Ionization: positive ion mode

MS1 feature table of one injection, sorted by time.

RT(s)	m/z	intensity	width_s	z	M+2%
191	184.002	8.4e3	117	-	-
191	625.338	7.1e3	2	-	-
191	569.270	5.2e3	3	3	-
191	740.462	8.2e4	2	1	5
191	745.416	2.8e4	2	1	-
191	370.736	2.0e4	2	2	-
191	379.249	1.0e4	2	2	-
191	362.220	9.5e3	2	2	-
191	373.213	7.1e3	2	2	-
191	381.726	5.5e3	2	-	-
191	381.195	4.8e3	2	-	-
192	578.375	8.1e3	2	-	-
193	626.860	2.1e4	2	2	-
193	430.242	8.9e3	2	-	-
193	239.969	7.6e3	4	-	-
193	619.345	6.1e3	2	-	-
194	784.489	7.3e4	2	1	6
194	789.443	2.4e4	2	1	-
194	392.750	2.3e4	2	2	-
194	664.410	2.2e4	2	1	9
194	401.263	2.2e4	3	2	-
194	403.738	9.4e3	2	2	-
194	384.236	8.0e3	2	2	-
194	112.978	7.4e3	118	-	-
194	669.364	6.3e3	3	1	-
194	403.208	6.0e3	2	-	-
194	395.227	5.9e3	2	2	-
194	118.122	4.9e3	6	-	-
194	423.171	2.9e4	3	1	33
194	576.323	1.2e4	3	2	-
194	576.069	8.2e3	3	2	-
194	633.539	7.5e3	3	-	-
194	689.902	5.1e3	2	2	-
195	431.708	1.1e4	3	2	-
195	791.422	9.7e3	3	2	-
195	791.169	5.2e3	2	2	-
195	255.945	1.7e4	9	-	-
196	633.338	1.3e4	3	2	-
196	347.088	2.9e4	3	1	-
196	622.349	2.9e4	2	2	-
196	641.323	1.1e4	2	2	-
196	427.884	7.7e3	2	3	-
196	196.171	7.1e4	215	-	-
196	828.515	6.2e4	2	1	7
196	423.276	3.6e4	2	2	-
196	414.761	2.5e4	2	2	-
196	833.470	2.1e4	2	1	9
196	718.029	1.6e4	2	3	-
196	425.752	1.3e4	2	2	-
196	259.199	1.1e4	3	-	-
196	272.933	8.4e3	27	-	-
196	406.248	7.4e3	2	2	-
196	425.222	6.0e3	2	-	-
196	417.240	5.9e3	2	2	-
197	232.927	7.6e3	123	-	-
197	257.979	6.5e3	3	-	-
197	708.438	1.8e4	2	1	-
197	713.391	5.7e3	2	1	-
197	553.783	6.1e3	3	2	-
197	553.531	5.1e3	3	2	-
198	203.064	6.5e3	4	-	-
198	299.111	2.7e4	3	1	-
198	198.185	2.6e4	217	-	-
199	872.540	5.3e4	2	1	8
199	445.290	5.1e4	2	2	-
199	436.773	2.5e4	2	2	-
199	877.497	1.8e4	2	1	7
199	447.767	1.7e4	2	2	-
199	741.707	1.0e4	2	3	-
199	666.430	6.1e3	2	-	-
199	557.305	5.3e3	3	3	-
199	439.253	4.7e3	2	2	-
199	428.262	6.1e3	2	2	-
199	447.237	5.5e3	2	-	-
199	285.131	1.4e4	3	-	-
200	185.114	1.6e4	3	-	-
200	752.463	1.4e4	2	-	-
200	376.735	5.7e3	2	2	-
200	757.418	5.4e3	3	-	-
200	385.249	5.0e3	2	2	-
200	769.152	4.1e4	4	-	-
200	769.337	3.4e4	4	-	-
200	505.153	2.8e4	2	1	34
200	846.069	2.6e4	4	-	-
200	987.726	2.2e4	2	-	-
200	987.476	1.9e4	2	2	-
200	743.394	1.8e4	2	3	-
200	846.270	1.7e4	4	-	-
200	769.523	1.6e4	3	-	-
200	939.739	1.2e4	4	3	-
200	988.229	1.0e4	3	-	-
200	987.226	8.5e3	3	-	-
200	279.092	6.7e3	71	-	-
200	769.705	5.9e3	3	-	-
200	247.083	4.8e3	3	-	-
200	705.145	3.5e4	4	-	-
200	705.310	3.1e4	4	-	-
200	845.963	2.6e4	4	-	-
200	705.474	1.7e4	4	-	-
200	650.977	1.7e4	4	-	-
200	939.848	1.6e4	4	-	-
200	940.183	9.8e3	5	-	-
200	846.467	8.3e3	3	-	-
200	651.289	6.2e3	4	-	-
200	705.644	5.7e3	3	-	-
201	651.132	1.4e4	4	-	-
201	689.019	7.9e3	2	3	-
201	939.627	7.8e3	4	3	-
201	467.301	6.6e4	2	2	-
201	916.569	4.6e4	2	1	9
201	458.789	2.3e4	2	2	-
201	469.781	2.1e4	2	2	-
201	921.522	1.6e4	2	1	-
201	849.766	5.1e3	4	-	-
201	450.275	6.0e3	2	2	-
201	469.249	5.0e3	2	-	-
201	240.150	1.4e4	3	-	-
201	710.454	4.9e3	2	1	-
202	536.281	1.5e4	2	2	-
202	678.850	7.6e3	3	2	-
202	796.489	1.2e4	2	1	14
202	407.261	8.3e3	2	2	-
202	398.750	6.2e3	2	2	-
202	272.936	7.5e3	3	-	-
202	594.545	5.1e3	3	2	-
202	594.295	4.9e3	3	2	-
202	639.026	4.8e3	2	3	-
203	472.287	5.3e3	2	2	-
203	489.315	8.7e4	2	2	-
203	960.593	3.9e4	2	1	10
203	491.793	2.3e4	2	2	-
203	480.801	2.3e4	2	2	-
203	965.549	1.4e4	2	1	-
203	491.262	5.2e3	2	-	-
204	830.356	5.2e3	4	-	-
204	991.437	1.5e4	4	-	-
204	933.298	9.2e3	2	-	-
204	830.455	4.8e3	3	-	-
204	425.667	6.3e4	2	-	-
204	411.192	5.5e4	3	1	5
204	426.672	3.7e4	2	-	-
204	855.374	2.7e4	2	1	76
204	509.139	2.7e4	2	1	31
204	463.143	1.8e4	3	1	33
204	377.183	1.7e4	2	1	31
204	447.386	1.4e4	3	-	-
204	126.127	1.3e4	3	-	-
204	427.668	1.0e4	2	-	-
204	389.209	7.6e3	3	-	-
204	526.129	7.5e3	2	-	-
204	881.447	6.3e3	5	-	-
204	654.177	5.6e3	1	-	-
205	991.249	2.2e4	5	-	-
205	991.378	1.8e4	5	-	-
205	655.342	1.5e4	2	1	-
205	840.515	9.1e3	2	1	-
205	991.691	5.3e3	4	-	-
205	420.761	4.9e3	2	2	-
205	784.610	4.8e3	3	-	-
205	511.329	8.9e4	2	2	-
205	513.804	2.6e4	2	2	-
205	502.815	2.0e4	2	2	-
205	431.195	5.6e3	4	-	-
205	494.300	5.2e3	2	2	-
205	521.774	4.7e3	2	3	-
205	932.998	1.6e4	3	-	-
205	625.927	1.0e4	3	-	-
205	626.124	1.0e4	3	-	-
205	626.324	7.5e3	3	-	-
205	625.722	6.7e3	3	-	-
205	782.152	5.1e3	3	2	-
206	654.342	1.3e4	3	-	-
206	654.143	1.2e4	2	-	-
206	654.541	8.1e3	2	-	-
206	545.454	7.5e3	3	-	-
206	545.287	7.4e3	2	3	-
206	388.193	6.9e3	3	2	-
206	653.942	6.5e3	2	1	-
206	203.064	6.4e3	2	-	-
206	678.693	7.2e3	4	-	-
206	678.523	5.3e3	2	3	-
207	842.598	5.1e3	2	-	-
207	535.817	3.3e4	2	2	-
207	524.827	2.3e4	2	2	-
207	451.288	1.5e4	2	2	-
207	637.866	9.0e3	2	2	-
207	884.539	8.3e3	2	1	-
207	516.313	5.5e3	2	2	-
207	442.777	5.5e3	2	2	-
207	538.296	5.4e3	2	2	-
207	453.766	5.3e3	3	2	-
207	582.332	5.1e3	3	2	-
207	411.174	1.5e4	2	-	-
207	759.195	5.9e3	3	-	-
207	413.169	5.0e3	2	-	-
207	142.976	1.9e4	93	-	-
207	436.196	1.7e4	2	1	-
207	758.994	5.6e3	3	-	-
207	759.398	5.4e3	3	-	-
207	632.831	4.8e3	3	-	-
208	604.346	4.6e3	2	2	-
208	557.831	3.7e4	2	2	-
208	546.841	2.1e4	2	2	-
208	835.154	6.3e3	3	-	-
208	560.309	5.5e3	2	-	-
209	473.300	1.9e4	2	2	-
209	329.186	1.7e4	2	1	-
209	775.426	1.0e4	3	-	-
209	928.571	6.6e3	2	-	-
209	311.177	6.4e3	2	-	-
209	648.741	6.1e3	3	-	-
209	475.779	5.8e3	2	2	-
209	724.006	5.4e3	2	-	-
209	464.788	4.7e3	3	2	-
209	600.306	1.1e4	3	-	-
209	304.247	9.4e3	2	1	-
209	835.001	9.3e3	3	-	-
209	775.357	9.0e3	3	-	-
209	600.506	8.3e3	3	-	-
209	750.126	7.5e3	3	2	-
209	600.106	7.3e3	3	1	-
209	600.707	6.0e3	2	-	-
209	775.641	5.8e3	4	-	-
209	648.539	5.4e3	3	-	-
209	538.323	4.9e3	3	2	-
210	255.945	1.6e4	36	-	-
210	262.073	1.3e4	3	-	-
210	284.057	1.2e4	3	-	-
210	359.106	5.4e3	2	-	-
210	560.340	5.4e3	2	2	-
210	587.833	4.6e3	2	2	-
210	579.845	3.8e4	2	2	-
210	568.854	2.1e4	2	2	-
210	331.209	7.3e3	4	-	-
211	495.314	2.3e4	2	2	-
211	497.792	7.7e3	2	2	-
211	452.296	6.6e3	2	2	-
211	972.592	5.3e3	2	-	-
211	298.045	3.7e4	1	-	-
211	215.923	2.9e4	1	-	-
211	426.190	1.4e4	1	-	-
211	316.056	1.4e4	3	-	-
211	198.942	1.4e4	1	-	-
211	194.154	7.4e3	66	-	-
211	101.950	5.5e3	3	-	-
211	239.966	8.5e3	101	-	-
211	81.520	8.3e3	88	-	-
211	185.022	6.1e3	28	-	-
212	601.856	3.8e4	2	2	-
212	590.867	1.7e4	2	2	-
212	604.336	5.3e3	2	2	-
212	582.352	5.2e3	2	-	-
212	143.998	4.7e4	4	-	-
212	778.399	8.7e3	3	2	-
212	519.803	7.0e3	2	2	-
213	171.148	2.7e4	3	1	-
213	517.327	2.2e4	2	2	-
213	622.918	1.7e4	3	-	-
213	623.123	1.5e4	3	-	-
213	622.721	9.4e3	3	1	-
213	474.309	7.5e3	2	2	-
213	778.147	5.4e3	3	2	-
213	623.524	5.3e3	2	-	-
213	218.212	8.3e4	2	1	-
213	712.048	3.7e4	2	3	-
213	623.870	3.5e4	2	2	-
213	612.880	1.6e4	2	2	-
213	414.598	1.0e4	2	3	-
213	420.272	7.2e3	2	3	-
213	421.921	5.5e3	2	3	-
213	416.248	5.4e3	3	3	-
213	408.923	5.1e3	2	3	-
213	626.352	5.0e3	2	-	-
214	678.572	6.4e3	2	-	-
214	678.771	6.1e3	2	-	-
214	847.959	5.9e3	2	2	-
214	539.340	2.4e4	2	2	-
214	541.817	7.6e3	2	2	-
214	429.274	1.5e4	2	3	-
214	434.949	1.4e4	2	3	-
214	634.892	1.4e4	2	2	-
214	436.600	8.8e3	3	3	-
214	496.321	8.6e3	2	2	-
214	423.596	6.9e3	2	3	-
214	430.922	6.7e3	2	3	-
214	779.399	6.5e3	2	3	-
214	436.248	5.5e3	2	-	-
215	645.885	3.3e4	2	2	-
215	257.979	5.3e3	5	-	-
215	648.360	5.2e3	2	-	-
215	653.869	5.2e3	2	-	-
216	561.354	2.6e4	2	2	-
216	272.933	8.6e3	31	-	-
216	667.895	3.3e4	2	2	-
216	449.624	2.5e4	2	3	-
216	443.948	1.9e4	2	3	-
216	451.275	1.4e4	2	3	-
216	656.905	1.1e4	2	2	-
216	695.881	9.8e3	2	2	-
216	438.272	8.3e3	2	3	-
216	518.334	8.3e3	2	2	-
216	445.599	8.0e3	2	3	-
216	563.834	7.5e3	2	2	-
216	450.922	6.0e3	2	-	-
216	670.375	5.9e3	2	2	-
216	675.884	4.8e3	2	2	-
216	236.168	4.7e3	4	-	-
217	825.445	5.3e3	2	-	-
217	233.077	8.5e4	3	1	-
217	464.299	3.5e4	2	3	-
217	689.908	3.1e4	2	2	-
217	583.367	2.4e4	2	2	-
217	458.623	2.1e4	2	3	-
217	465.950	2.0e4	2	3	-
217	149.061	1.4e4	3	1	-
217	678.917	9.4e3	3	2	-
217	460.275	7.8e3	2	3	-
217	452.943	7.6e3	2	3	-
217	585.843	6.8e3	2	2	-
217	118.064	6.2e3	40	-	-
217	465.598	6.1e3	3	-	-
217	295.049	4.7e3	2	-	-
217	692.387	4.6e3	2	2	-
218	540.347	9.6e3	2	2	-
218	199.130	4.9e3	2	-	-
218	646.576	1.4e4	2	2	-
218	646.571	1.5e4	3	2	-
218	233.202	1.1e4	3	-	-
218	646.323	1.0e4	3	2	-
218	467.623	9.3e3	2	3	-
218	703.574	7.9e3	22	-	-
218	861.433	4.9e3	3	3	-
219	478.975	5.3e4	2	3	-
219	711.922	3.1e4	2	2	-
219	480.624	2.5e4	2	3	-
219	473.299	2.4e4	2	3	-
219	700.932	8.2e3	2	1	-
219	474.951	8.1e3	2	3	-
219	480.274	6.6e3	2	-	-
219	714.403	5.6e3	2	-	-
219	719.907	5.2e3	2	-	-
219	605.380	2.2e4	2	2	-
219	736.402	1.4e4	2	-	-
219	736.147	7.4e3	2	2	-
219	607.855	7.0e3	2	-	-
219	562.360	9.5e3	2	2	-
219	331.204	6.2e3	2	-	-
219	371.264	4.7e3	17	-	-
219	493.649	6.3e4	2	3	-
219	495.301	2.9e4	2	3	-
219	487.973	2.5e4	2	3	-
219	482.299	1.1e4	2	3	-
219	489.625	8.6e3	2	3	-
219	494.949	6.9e3	2	-	-
219	741.921	4.7e3	2	2	-
220	733.934	2.9e4	2	2	-
220	722.945	6.7e3	2	2	-
220	627.391	1.8e4	2	2	-
220	629.870	5.2e3	2	2	-
221	508.327	7.9e4	2	3	-
221	509.976	3.9e4	2	3	-
221	755.949	2.6e4	2	2	-
221	502.650	2.6e4	2	3	-
221	496.973	1.2e4	2	3	-
221	584.375	9.5e3	2	2	-
221	744.959	6.4e3	2	2	-
221	509.625	6.3e3	2	-	-
221	758.423	5.8e3	2	2	-
221	737.401	9.5e3	3	-	-
221	884.678	8.8e3	3	-	-
221	504.301	7.0e3	2	3	-
221	737.235	6.8e3	3	3	-
221	884.478	6.5e3	3	-	-
221	257.975	5.0e3	16	-	-
221	737.736	4.8e3	3	-	-
221	649.405	1.5e4	2	2	-
221	884.879	8.4e3	2	-	-
221	885.077	5.3e3	2	-	-
222	777.961	2.5e4	2	2	-
222	511.648	1.3e4	2	3	-
222	518.976	8.2e3	2	3	-
222	523.000	9.2e4	2	3	-
222	524.653	3.9e4	2	3	-
222	517.326	2.5e4	2	3	-
222	606.387	7.9e3	2	2	-
222	524.300	5.8e3	3	-	-
222	780.438	4.8e3	2	2	-
223	453.625	5.4e3	2	3	-
223	797.498	8.2e4	2	2	-
223	539.327	4.9e4	2	3	-
223	532.001	2.8e4	2	3	-
223	799.975	2.4e4	2	2	-
223	130.967	1.4e4	123	-	-
223	671.417	1.3e4	2	2	-
223	526.657	1.1e4	2	-	-
223	538.975	5.5e3	2	-	-
223	526.992	5.2e3	2	-	-
223	520.649	4.7e3	2	3	-
223	533.654	7.8e3	2	3	-
223	628.398	7.7e3	3	2	-
